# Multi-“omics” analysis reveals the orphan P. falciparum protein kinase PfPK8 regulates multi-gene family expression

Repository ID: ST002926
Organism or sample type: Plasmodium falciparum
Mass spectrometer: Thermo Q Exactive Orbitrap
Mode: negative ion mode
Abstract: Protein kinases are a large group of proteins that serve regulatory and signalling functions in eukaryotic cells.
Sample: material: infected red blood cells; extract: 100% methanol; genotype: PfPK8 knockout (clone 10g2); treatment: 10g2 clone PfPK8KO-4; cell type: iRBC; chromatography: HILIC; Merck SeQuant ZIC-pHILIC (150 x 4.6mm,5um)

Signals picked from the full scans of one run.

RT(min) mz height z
7.81 96.970 1.9e5 -
7.81 438.235 1.7e5 -
7.81 486.753 1.7e5 -
7.81 495.262 1.3e5 -
7.81 381.123 1.3e5 -
7.81 660.279 1.2e5 -
7.81 343.662 1.2e5 -
7.81 464.254 1.1e5 -
7.81 451.830 1.1e5 -
7.81 1132.773 1.1e5 -
7.81 481.246 1.1e5 -
7.81 915.502 1.0e5 -
7.81 536.237 9.2e4 -
7.81 273.134 8.9e4 -
7.81 426.246 8.7e4 -
7.81 470.224 7.1e4 -
7.83 87.008 4.0e5 -
7.83 501.665 3.1e5 2
7.83 454.316 2.3e5 -
7.83 563.312 1.6e5 -
7.83 468.741 1.2e5 -
7.83 481.750 1.1e5 -
7.83 1004.338 9.0e4 -
7.83 256.167 8.2e4 -
7.83 417.199 7.8e4 -
7.83 1022.661 6.7e4 -
7.83 1030.353 6.6e4 -
7.83 944.533 6.6e4 -
7.84 941.516 8.4e4 -
7.84 356.220 6.3e4 -
7.84 1225.743 5.7e4 -
7.86 426.286 9.3e4 -
7.86 814.479 5.6e4 -
7.86 120.067 5.5e4 -
7.89 784.514 5.9e4 -
7.91 239.059 5.5e4 -
7.91 647.466 5.0e4 -
7.92 110.008 5.9e4 -
7.92 850.617 5.5e4 -
7.92 795.561 5.2e4 -
7.94 297.066 7.9e4 -
7.95 87.009 3.3e5 -
7.95 767.543 6.5e4 -
7.95 719.536 4.7e4 -
7.97 743.544 2.2e5 -
7.97 862.553 1.1e5 -
7.97 688.493 8.2e4 -
7.97 768.554 8.0e4 -
7.97 774.532 7.2e4 1
7.97 712.492 6.8e4 -
7.97 846.586 5.5e4 1
7.97 110.976 4.7e4 -
7.98 277.119 4.9e4 -
8.00 848.599 1.5e5 -
8.03 87.008 3.3e5 -
8.03 847.657 7.3e4 -
8.05 794.557 9.5e4 -
8.06 742.541 4.6e5 -
8.06 309.129 1.5e5 -
8.06 218.123 9.4e4 -
8.06 762.524 4.8e4 -
8.08 690.506 8.3e4 1
8.08 792.551 7.9e4 -
8.08 837.545 7.3e4 -
8.08 699.495 6.3e4 -
8.08 95.954 5.2e4 -
8.10 714.508 1.5e5 -
8.10 268.150 5.5e4 -
8.13 87.008 3.0e5 -
8.13 112.994 1.4e5 -
8.13 87.618 6.8e4 -
8.13 738.507 5.9e4 -
8.13 221.154 4.8e4 -
8.13 400.253 4.8e4 -
8.15 267.146 3.0e5 -
8.15 401.183 1.2e5 -
8.15 731.543 8.2e4 -
8.15 849.612 7.6e4 -
8.15 132.012 7.4e4 -
8.15 535.290 7.0e4 -
8.15 200.088 6.9e4 -
8.15 195.033 6.1e4 -
8.15 311.234 6.0e4 -
8.15 277.144 4.7e4 -
8.16 164.035 2.9e5 -
8.16 529.241 1.1e5 -
8.18 112.977 1.6e5 -
8.18 264.117 1.3e5 2
8.18 311.169 7.7e4 -
8.18 312.266 6.1e4 -
8.19 112.996 7.4e4 -
8.19 761.520 6.5e4 -
8.19 885.550 6.3e4 -
8.21 168.067 2.4e5 -
8.21 306.076 4.8e4 -
8.23 94.980 1.5e5 -
8.23 200.174 5.0e4 -
8.24 260.104 1.3e5 1
8.24 764.520 4.7e4 -
8.28 674.485 7.3e4 1
